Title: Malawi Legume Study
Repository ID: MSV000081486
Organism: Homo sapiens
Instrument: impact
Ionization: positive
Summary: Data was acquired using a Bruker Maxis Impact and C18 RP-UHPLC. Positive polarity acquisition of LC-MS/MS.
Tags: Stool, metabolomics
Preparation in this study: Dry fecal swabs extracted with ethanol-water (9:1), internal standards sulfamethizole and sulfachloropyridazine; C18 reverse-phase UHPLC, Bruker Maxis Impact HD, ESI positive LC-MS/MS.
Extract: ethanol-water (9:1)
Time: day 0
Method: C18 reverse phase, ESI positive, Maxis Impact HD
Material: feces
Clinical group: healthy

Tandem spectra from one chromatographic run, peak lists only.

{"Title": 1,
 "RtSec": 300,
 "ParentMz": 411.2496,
 "ions": [[139.078,8],[157.101,13],[167.033,12],[215.175,7],[235.104,8],[243.003,9],[262.977,8],[271.233,10],[287.174,9],[293.220,9],[331.219,11],[338.986,8],[343.209,9],[374.292,9],[388.916,10],[399.177,8],[409.267,9],[411.255,100]]}

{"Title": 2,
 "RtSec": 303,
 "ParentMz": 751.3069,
 "ions": [[230.849,6],[245.150,4],[304.117,5],[321.843,5],[337.104,8],[391.162,4],[408.205,4],[417.086,4],[437.195,100],[438.197,44],[438.774,5],[439.202,11],[635.640,5],[693.846,4],[702.126,4],[713.070,5],[714.386,5],[730.396,7]]}

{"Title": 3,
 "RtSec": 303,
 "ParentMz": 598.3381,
 "ions": [[162.057,51],[180.103,53],[181.105,12],[190.051,26],[208.061,89],[209.068,17],[285.163,8],[286.166,11],[305.188,32],[345.183,49],[346.188,15],[355.267,26],[437.200,12],[470.265,66],[471.274,20],[595.347,100],[596.302,9],[596.353,53]]}

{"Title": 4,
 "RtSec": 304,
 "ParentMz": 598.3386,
 "ions": [[162.057,18],[180.102,56],[181.105,10],[190.051,13],[208.061,52],[209.065,10],[210.064,5],[305.187,17],[345.182,54],[346.182,12],[355.263,13],[356.270,8],[373.276,4],[470.268,32],[471.266,12],[562.312,4],[595.350,100],[596.353,42]]}

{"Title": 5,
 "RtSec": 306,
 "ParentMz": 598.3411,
 "ions": [[162.055,34],[180.103,25],[181.106,9],[190.048,10],[208.062,100],[209.063,12],[285.162,13],[305.189,11],[345.181,20],[346.180,4],[355.262,34],[356.269,4],[470.267,37],[471.271,20],[472.276,5],[595.350,97],[596.354,50]]}

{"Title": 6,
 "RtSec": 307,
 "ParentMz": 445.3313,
 "ions": [[143.088,9],[159.122,9],[160.925,9],[222.011,10],[222.144,9],[258.086,9],[305.195,13],[328.174,12],[360.096,12],[370.721,12],[372.165,9],[399.227,10],[405.196,9],[407.052,9],[426.137,15],[442.823,10],[443.333,9],[445.334,100]]}

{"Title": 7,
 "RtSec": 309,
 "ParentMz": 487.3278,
 "ions": [[83.019,9],[142.938,10],[205.950,11],[267.211,10],[268.133,12],[287.166,9],[288.920,9],[289.188,9],[295.153,10],[313.159,12],[361.042,11],[406.129,9],[429.510,11],[438.106,11],[456.694,10],[461.296,9],[468.281,9],[487.329,100]]}

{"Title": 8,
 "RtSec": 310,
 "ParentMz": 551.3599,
 "ions": [[121.088,6],[136.114,32],[180.103,90],[181.106,6],[201.164,5],[259.183,100],[260.185,20],[261.188,5],[301.198,4],[303.177,8],[305.188,49],[306.176,6],[306.195,8],[357.285,6],[426.272,12],[427.272,5],[549.257,4],[549.339,5]]}

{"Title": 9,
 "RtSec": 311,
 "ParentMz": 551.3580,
 "ions": [[120.084,5],[124.076,7],[136.082,5],[136.114,44],[180.103,62],[181.102,8],[259.181,100],[260.182,22],[301.194,12],[303.178,9],[305.188,34],[306.197,5],[338.066,5],[395.164,5],[426.274,14],[439.260,6],[449.268,7],[506.568,8]]}

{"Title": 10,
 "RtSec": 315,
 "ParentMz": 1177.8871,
 "ions": [[339.270,6],[357.281,100],[358.284,26],[375.291,13],[785.595,46],[786.598,23],[787.603,7]]}

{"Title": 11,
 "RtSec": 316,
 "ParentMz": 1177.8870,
 "ions": [[339.271,6],[357.280,100],[358.284,23],[375.293,12],[785.593,53],[786.595,25],[787.600,5]]}

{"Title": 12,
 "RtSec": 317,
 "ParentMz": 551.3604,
 "ions": [[121.091,6],[136.113,36],[180.104,100],[181.104,13],[259.181,55],[260.185,7],[261.192,4],[305.189,37],[306.196,6],[426.274,8],[551.359,12]]}

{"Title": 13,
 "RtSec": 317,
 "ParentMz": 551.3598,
 "ions": [[136.114,24],[180.102,100],[181.107,13],[259.182,52],[260.187,7],[261.197,14],[301.192,5],[305.187,48],[306.192,5],[426.276,8],[551.364,10]]}

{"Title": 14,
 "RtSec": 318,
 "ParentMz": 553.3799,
 "ions": [[113.060,6],[126.095,8],[129.054,6],[136.113,35],[180.103,100],[181.110,15],[259.184,47],[260.186,10],[261.198,29],[262.206,12],[305.189,54],[306.193,15],[411.502,6],[426.275,11],[496.385,6],[515.171,6],[551.377,14],[553.373,10]]}

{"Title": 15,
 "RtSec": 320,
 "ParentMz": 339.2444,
 "ions": [[77.012,10],[81.064,5],[109.106,9],[143.002,6],[154.948,6],[189.128,6],[219.140,7],[265.135,15],[266.138,6],[273.184,10],[293.107,6],[301.183,7],[311.154,6],[321.278,10],[326.161,6],[337.055,6],[337.104,100],[337.236,26]]}

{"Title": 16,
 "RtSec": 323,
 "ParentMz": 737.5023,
 "ions": [[184.075,5],[189.088,3],[225.011,3],[306.185,3],[415.268,5],[429.222,4],[478.338,3],[507.503,4],[559.024,5],[589.971,3],[592.013,4],[610.223,3],[661.588,4],[693.005,5],[698.896,3],[721.428,5],[735.442,4],[737.505,100]]}

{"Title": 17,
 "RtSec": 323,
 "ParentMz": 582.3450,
 "ions": [[132.043,7],[146.060,24],[174.051,17],[175.062,7],[192.066,100],[193.066,10],[204.086,8],[239.183,7],[240.087,9],[311.268,9],[313.214,8],[349.025,7],[355.263,42],[356.271,30],[373.205,7],[373.273,9],[507.680,10],[548.178,9]]}

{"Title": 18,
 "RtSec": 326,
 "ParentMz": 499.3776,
 "ions": [[100.071,10],[131.849,12],[136.073,11],[153.005,9],[201.128,9],[228.993,10],[235.003,10],[259.169,10],[274.229,10],[285.179,11],[337.668,10],[391.038,10],[391.237,11],[458.859,12],[475.994,11],[497.304,10],[497.359,17],[499.378,100]]}

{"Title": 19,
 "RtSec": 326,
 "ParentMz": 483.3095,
 "ions": [[133.085,7],[137.138,7],[174.941,10],[186.028,9],[222.111,8],[311.158,8],[324.303,9],[333.239,9],[350.995,7],[353.117,7],[369.198,9],[395.049,9],[398.673,7],[412.199,10],[463.296,8],[469.189,8],[471.723,7],[483.311,100]]}

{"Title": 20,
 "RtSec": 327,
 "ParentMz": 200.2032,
 "ions": [[83.082,11],[88.064,10],[89.081,6],[102.095,8],[114.949,6],[123.085,11],[125.963,7],[141.077,6],[143.970,8],[176.963,5],[189.014,7],[200.200,100]]}

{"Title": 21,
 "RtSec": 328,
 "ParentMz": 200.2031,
 "ions": [[105.021,8],[121.101,5],[123.081,8],[158.970,13],[168.922,5],[176.970,14],[181.139,7],[190.083,8],[197.178,8],[200.202,100]]}

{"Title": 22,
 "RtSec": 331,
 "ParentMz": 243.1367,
 "ions": [[88.041,7],[111.119,9],[177.021,7],[178.996,6],[191.078,8],[199.156,6],[202.975,9],[203.009,6],[223.986,5],[226.184,5],[240.263,5],[241.018,6],[243.138,100]]}

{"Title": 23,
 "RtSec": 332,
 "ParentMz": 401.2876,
 "ions": [[133.969,6],[145.100,5],[149.100,5],[155.947,5],[156.081,6],[180.020,5],[184.076,5],[215.031,4],[249.077,5],[303.120,4],[311.126,6],[333.245,5],[346.868,6],[373.219,5],[383.326,6],[388.213,5],[399.325,16],[401.287,100]]}

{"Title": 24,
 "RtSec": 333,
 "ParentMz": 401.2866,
 "ions": [[122.109,7],[126.968,6],[150.107,11],[173.128,6],[175.147,7],[180.079,7],[201.163,6],[209.134,10],[246.059,6],[303.281,7],[311.185,6],[315.976,7],[331.217,6],[335.004,12],[345.162,6],[399.214,6],[399.329,19],[401.289,100]]}

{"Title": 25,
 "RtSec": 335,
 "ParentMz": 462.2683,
 "ions": [[109.102,22],[120.959,27],[155.042,20],[164.004,25],[173.136,23],[175.152,26],[212.988,20],[257.967,21],[299.260,100],[339.276,23],[345.155,20],[382.455,27],[407.332,25],[419.188,20],[419.226,54],[459.303,39],[459.346,20],[459.388,27]]}

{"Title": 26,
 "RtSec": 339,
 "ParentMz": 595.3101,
 "ions": [[166.086,15],[169.087,8],[180.104,44],[181.111,12],[197.087,10],[227.157,12],[285.165,11],[305.187,18],[306.235,9],[337.283,16],[343.888,9],[345.141,12],[345.182,100],[346.181,16],[348.878,9],[388.054,11],[470.270,74],[471.273,32]]}

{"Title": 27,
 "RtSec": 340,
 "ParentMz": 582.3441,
 "ions": [[162.057,58],[163.060,9],[190.051,22],[191.055,8],[208.061,100],[209.066,7],[210.071,4],[357.275,11],[564.331,5]]}

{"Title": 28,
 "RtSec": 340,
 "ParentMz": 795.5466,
 "ions": [[184.074,3],[245.962,2],[260.192,2],[285.012,2],[291.004,2],[326.143,2],[526.057,2],[537.374,2],[538.536,2],[575.205,2],[586.375,2],[686.350,2],[693.163,2],[732.093,2],[756.466,2],[791.575,2],[793.522,2],[795.544,100]]}

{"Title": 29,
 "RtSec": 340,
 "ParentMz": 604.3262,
 "ions": [[116.065,9],[147.120,9],[219.201,11],[227.172,11],[230.045,35],[295.212,9],[313.280,20],[339.291,14],[341.304,16],[477.088,9],[487.706,10],[503.686,14],[522.591,9],[546.998,9],[561.354,9],[578.578,15],[600.848,14],[604.325,100]]}

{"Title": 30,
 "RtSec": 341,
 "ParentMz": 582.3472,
 "ions": [[155.107,7],[162.005,8],[162.057,100],[162.129,11],[163.059,15],[190.049,19],[191.056,10],[205.199,10],[208.059,81],[209.066,9],[227.095,9],[251.042,8],[275.191,9],[311.124,9],[341.020,8],[475.271,9],[483.995,10],[579.261,13]]}

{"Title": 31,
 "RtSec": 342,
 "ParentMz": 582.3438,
 "ions": [[134.060,5],[162.056,44],[163.059,12],[190.052,27],[208.062,100],[209.066,13],[357.278,14],[561.323,4]]}

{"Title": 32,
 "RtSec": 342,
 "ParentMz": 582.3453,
 "ions": [[162.057,30],[190.051,21],[208.061,100],[209.067,8],[357.287,9],[564.335,4]]}

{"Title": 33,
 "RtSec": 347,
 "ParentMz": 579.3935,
 "ions": [[309.174,11],[327.187,46],[345.196,100],[346.198,13],[347.193,6],[579.396,76]]}

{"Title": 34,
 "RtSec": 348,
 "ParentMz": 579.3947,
 "ions": [[309.176,7],[327.186,44],[328.193,10],[345.115,5],[345.196,100],[346.205,11],[349.188,5],[360.180,5],[519.034,4],[576.292,7],[576.841,4],[579.396,73]]}

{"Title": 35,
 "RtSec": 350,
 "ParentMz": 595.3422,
 "ions": [[84.866,9],[166.086,13],[169.993,8],[180.102,22],[181.109,9],[185.102,10],[285.166,10],[299.146,8],[300.139,12],[305.201,8],[306.198,11],[337.268,13],[344.181,12],[345.183,65],[346.174,11],[470.268,54],[471.263,15],[595.349,100]]}

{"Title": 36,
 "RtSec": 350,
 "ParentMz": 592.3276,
 "ions": [[166.085,7],[180.104,39],[211.123,11],[214.099,11],[217.134,7],[254.113,8],[299.140,100],[300.141,21],[306.194,7],[333.856,7],[344.164,20],[345.183,83],[346.187,16],[410.246,7],[432.004,7],[470.270,52],[494.883,12],[589.426,9]]}

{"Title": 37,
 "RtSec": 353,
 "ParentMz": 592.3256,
 "ions": [[152.078,7],[166.089,15],[180.102,40],[181.108,10],[211.119,10],[285.162,10],[299.139,100],[299.183,7],[300.140,12],[301.152,37],[303.158,7],[305.190,21],[306.196,11],[345.179,55],[346.191,7],[470.262,31],[471.268,9],[584.324,8]]}

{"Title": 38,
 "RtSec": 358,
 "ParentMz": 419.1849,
 "ions": [[99.990,5],[106.051,8],[111.055,5],[118.097,5],[145.103,5],[159.119,6],[215.998,5],[221.052,8],[236.846,5],[313.228,6],[321.146,12],[322.149,6],[332.185,6],[337.207,7],[357.150,5],[359.079,5],[399.363,8],[419.184,100]]}

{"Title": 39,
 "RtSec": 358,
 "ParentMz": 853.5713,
 "ions": [[184.984,61],[197.029,72],[234.021,54],[243.991,52],[255.002,52],[265.144,52],[273.896,67],[362.027,83],[472.738,57],[480.747,67],[578.619,65],[592.851,54],[595.154,100],[655.851,63],[677.842,65],[760.372,59],[767.268,89],[835.493,76]]}

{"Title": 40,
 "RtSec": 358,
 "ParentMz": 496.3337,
 "ions": [[102.061,10],[125.003,32],[125.975,8],[159.091,8],[184.044,8],[184.076,100],[258.960,8],[274.225,9],[313.278,7],[327.239,9],[358.145,9],[362.359,13],[372.219,8],[379.020,9],[389.319,8],[406.118,9],[456.206,8],[476.344,8]]}

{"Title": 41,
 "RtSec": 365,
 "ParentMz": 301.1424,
 "ions": [[81.067,6],[123.116,4],[184.037,4],[197.017,3],[199.110,3],[209.151,4],[226.251,4],[230.028,3],[231.083,4],[245.076,3],[246.931,4],[256.270,5],[282.314,6],[283.143,5],[285.165,4],[293.163,3],[299.264,10],[301.144,100]]}

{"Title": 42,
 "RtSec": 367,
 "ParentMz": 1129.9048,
 "ions": [[135.118,4],[149.134,5],[163.149,4],[195.140,4],[249.187,4],[263.202,4],[323.274,6],[341.286,13],[359.297,100],[360.299,27],[735.593,7],[753.606,26],[754.610,11]]}

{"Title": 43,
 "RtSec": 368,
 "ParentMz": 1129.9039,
 "ions": [[149.134,5],[195.139,4],[249.185,4],[263.204,4],[323.274,5],[341.287,12],[359.297,100],[360.300,30],[735.595,7],[736.601,5],[753.605,35],[754.610,19],[755.607,5]]}

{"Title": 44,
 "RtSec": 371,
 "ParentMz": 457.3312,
 "ions": [[89.060,4],[112.991,6],[131.093,5],[149.103,4],[157.022,5],[203.162,5],[228.991,4],[313.277,17],[314.280,14],[331.701,6],[353.094,5],[359.682,5],[394.254,7],[397.241,4],[436.281,6],[437.288,5],[455.310,20],[457.329,100]]}

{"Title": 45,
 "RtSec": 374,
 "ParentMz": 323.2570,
 "ions": [[84.080,6],[97.054,5],[139.117,9],[153.001,6],[153.129,14],[163.141,5],[186.106,7],[196.016,5],[227.205,7],[245.166,6],[265.260,5],[275.806,5],[283.274,12],[292.152,6],[303.149,5],[305.264,8],[321.237,5],[323.258,100]]}

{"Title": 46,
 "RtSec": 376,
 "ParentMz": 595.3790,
 "ions": [[123.008,9],[153.196,11],[166.090,9],[180.103,25],[183.868,10],[248.977,11],[305.189,14],[313.283,10],[343.163,10],[344.174,12],[345.184,100],[406.231,10],[427.871,10],[433.236,10],[470.268,57],[471.265,36],[543.248,10],[553.042,10]]}

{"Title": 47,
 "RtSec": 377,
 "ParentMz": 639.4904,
 "ions": [[321.208,24],[322.215,5],[337.107,4],[339.224,100],[340.227,23],[341.227,4],[357.233,85],[358.238,14],[359.231,6],[375.242,36],[376.244,6],[639.487,93]]}

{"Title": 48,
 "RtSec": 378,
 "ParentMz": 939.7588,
 "ions": [[321.212,11],[339.223,44],[340.226,9],[345.239,22],[357.233,52],[358.235,10],[375.243,22],[376.248,4],[639.490,100],[640.494,39],[641.495,9]]}

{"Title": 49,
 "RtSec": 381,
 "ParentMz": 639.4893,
 "ions": [[321.210,9],[322.210,3],[337.104,6],[339.224,62],[340.224,15],[341.220,3],[343.217,3],[357.232,59],[358.236,17],[359.232,6],[362.254,3],[375.243,20],[376.243,6],[637.479,3],[639.491,100]]}

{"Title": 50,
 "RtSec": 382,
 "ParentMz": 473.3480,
 "ions": [[117.093,5],[173.108,3],[187.106,3],[196.155,5],[198.142,4],[205.048,3],[227.189,4],[257.229,3],[295.880,4],[299.264,13],[300.259,8],[301.677,4],[343.275,3],[408.071,3],[440.342,4],[451.220,4],[457.257,3],[473.346,100]]}

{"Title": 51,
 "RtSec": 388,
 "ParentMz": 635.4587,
 "ions": [[321.239,7],[337.106,32],[337.208,28],[338.215,5],[343.217,6],[355.156,5],[355.218,100],[356.223,16],[357.225,5],[373.228,79],[374.233,13],[635.460,81]]}

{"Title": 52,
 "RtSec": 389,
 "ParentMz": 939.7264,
 "ions": [[343.224,100],[344.227,19],[641.476,23],[642.479,10]]}

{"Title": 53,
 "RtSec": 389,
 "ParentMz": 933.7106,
 "ions": [[337.208,13],[343.224,62],[355.218,51],[356.221,10],[373.228,34],[374.232,6],[635.459,100],[636.462,42],[637.464,9],[641.472,6]]}

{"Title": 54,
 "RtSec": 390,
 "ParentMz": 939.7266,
 "ions": [[343.224,100],[344.229,17],[641.476,26],[642.478,10]]}

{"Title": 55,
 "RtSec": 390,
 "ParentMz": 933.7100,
 "ions": [[337.207,14],[343.224,63],[355.217,56],[356.221,8],[373.229,37],[374.231,8],[635.459,100],[636.464,48],[637.466,12],[641.476,10]]}

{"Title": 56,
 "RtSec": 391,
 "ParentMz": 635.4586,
 "ions": [[321.240,12],[327.237,4],[337.107,56],[337.216,29],[338.104,5],[355.217,98],[356.221,22],[357.222,5],[373.226,87],[374.198,4],[374.233,18],[424.236,4],[581.371,4],[609.964,5],[635.461,100]]}

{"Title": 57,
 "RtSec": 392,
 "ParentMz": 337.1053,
 "ions": [[97.102,3],[114.990,5],[121.101,4],[126.094,3],[133.089,3],[147.114,4],[181.102,4],[210.973,3],[227.127,5],[242.072,4],[245.744,3],[262.185,3],[263.149,5],[277.149,3],[319.246,4],[327.237,5],[335.196,3],[337.106,100]]}

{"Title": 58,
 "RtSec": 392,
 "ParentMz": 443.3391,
 "ions": [[113.064,12],[128.067,11],[137.095,11],[165.095,100],[165.137,12],[166.096,14],[170.057,13],[197.110,11],[215.034,13],[227.071,11],[263.210,10],[290.136,15],[299.261,11],[311.180,11],[355.213,11],[357.232,12],[425.271,13],[441.255,23]]}

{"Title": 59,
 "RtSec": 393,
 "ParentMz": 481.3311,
 "ions": [[89.060,8],[95.090,7],[113.135,6],[124.087,6],[133.085,6],[172.952,6],[235.077,6],[299.260,14],[313.273,6],[321.279,6],[339.285,13],[341.308,10],[343.231,8],[345.239,6],[465.376,7],[472.316,6],[479.296,6],[481.332,100]]}

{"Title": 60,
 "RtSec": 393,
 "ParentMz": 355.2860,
 "ions": [[105.031,9],[105.048,7],[109.100,10],[119.085,8],[121.100,8],[125.076,8],[139.038,8],[145.102,7],[149.130,15],[159.079,7],[160.103,11],[184.075,14],[221.152,7],[261.172,6],[275.215,7],[313.289,7],[331.297,16],[355.283,100]]}

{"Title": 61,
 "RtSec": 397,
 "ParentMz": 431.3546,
 "ions": [[125.140,5],[130.077,5],[139.033,6],[151.076,70],[152.080,6],[166.090,6],[177.096,5],[190.024,5],[203.110,6],[205.125,9],[217.128,5],[221.120,10],[293.281,6],[376.162,5],[412.368,6],[413.354,6],[429.375,9],[431.356,100]]}

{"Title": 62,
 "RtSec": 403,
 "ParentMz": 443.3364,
 "ions": [[83.091,1],[94.073,2],[107.090,1],[147.121,2],[149.095,2],[178.112,1],[191.108,1],[201.169,2],[227.132,1],[261.172,2],[334.180,1],[335.168,2],[338.188,2],[377.266,14],[397.240,1],[411.816,2],[441.211,2],[443.336,100]]}

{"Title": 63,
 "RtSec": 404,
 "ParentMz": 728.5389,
 "ions": [[337.208,6],[374.261,27],[374.763,13],[377.268,100],[378.272,14],[551.401,13],[551.901,9]]}

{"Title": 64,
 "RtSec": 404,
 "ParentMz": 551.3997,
 "ions": [[149.013,6],[197.121,7],[206.125,5],[243.144,6],[319.195,5],[337.207,35],[338.214,6],[355.219,5],[374.261,100],[374.762,48],[375.264,12],[375.769,6],[376.260,5],[393.234,5],[551.397,5]]}

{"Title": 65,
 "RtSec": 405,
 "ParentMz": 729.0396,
 "ions": [[374.260,16],[374.764,10],[377.270,100],[378.273,20],[551.399,8],[551.904,7]]}

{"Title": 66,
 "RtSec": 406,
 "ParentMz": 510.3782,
 "ions": [[81.072,9],[140.071,8],[142.027,20],[166.989,8],[195.005,9],[197.127,10],[231.093,10],[233.160,10],[319.196,16],[337.204,17],[337.278,12],[355.218,10],[374.261,100],[374.767,47],[394.244,9],[453.173,10],[507.274,9],[508.275,9]]}

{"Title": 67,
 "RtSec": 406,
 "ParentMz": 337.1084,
 "ions": [[95.087,5],[105.065,3],[123.085,2],[143.088,2],[163.043,3],[189.049,3],[192.127,2],[243.083,2],[264.243,3],[291.113,4],[317.176,2],[333.196,2],[334.677,3],[335.178,2],[337.108,100]]}

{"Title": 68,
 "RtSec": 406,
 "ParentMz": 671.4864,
 "ions": [[215.181,13],[220.042,10],[227.055,9],[317.207,100],[318.209,13],[320.209,8],[335.196,27],[337.155,9],[337.217,13],[338.203,10],[377.270,19],[378.291,11],[486.678,12],[498.783,10],[551.331,11],[663.317,9],[669.242,9],[669.323,15]]}

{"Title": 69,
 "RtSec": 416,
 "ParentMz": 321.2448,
 "ions": [[127.111,4],[139.114,5],[150.997,6],[164.048,5],[169.085,5],[205.092,7],[251.150,4],[279.249,5],[280.108,4],[292.258,5],[292.281,9],[293.273,6],[319.169,18],[321.243,100]]}

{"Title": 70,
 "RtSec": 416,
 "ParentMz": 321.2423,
 "ions": [[111.118,4],[149.013,4],[213.118,4],[227.091,5],[232.776,8],[235.173,4],[238.095,4],[259.123,4],[263.127,5],[278.019,5],[278.263,6],[282.025,3],[305.069,4],[319.172,7],[321.240,100]]}

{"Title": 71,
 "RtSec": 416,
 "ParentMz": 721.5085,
 "ions": [[100.079,9],[118.076,9],[133.108,8],[159.038,8],[184.072,32],[276.124,28],[278.062,8],[282.277,9],[286.071,10],[289.048,10],[308.295,16],[362.972,10],[666.486,9],[680.981,9],[695.440,9],[704.448,11],[719.555,8],[721.508,100]]}

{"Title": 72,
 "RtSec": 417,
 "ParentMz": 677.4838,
 "ions": [[127.013,5],[170.056,5],[184.078,7],[187.140,5],[282.280,7],[299.985,6],[349.257,5],[401.255,5],[427.315,5],[439.127,5],[520.524,7],[537.490,15],[538.525,53],[539.522,6],[553.123,5],[613.220,5],[631.674,8],[677.483,100]]}

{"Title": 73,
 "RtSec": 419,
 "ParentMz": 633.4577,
 "ions": [[160.052,3],[196.065,4],[201.124,4],[218.959,3],[252.275,4],[282.256,4],[324.097,4],[337.103,7],[351.217,4],[416.264,5],[442.721,4],[455.094,4],[494.490,4],[516.215,4],[616.414,5],[620.294,4],[630.414,4],[633.458,100]]}

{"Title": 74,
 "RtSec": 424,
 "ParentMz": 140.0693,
 "ions": [[79.019,11],[82.946,7],[95.062,8],[121.084,6],[135.056,12],[140.069,100]]}
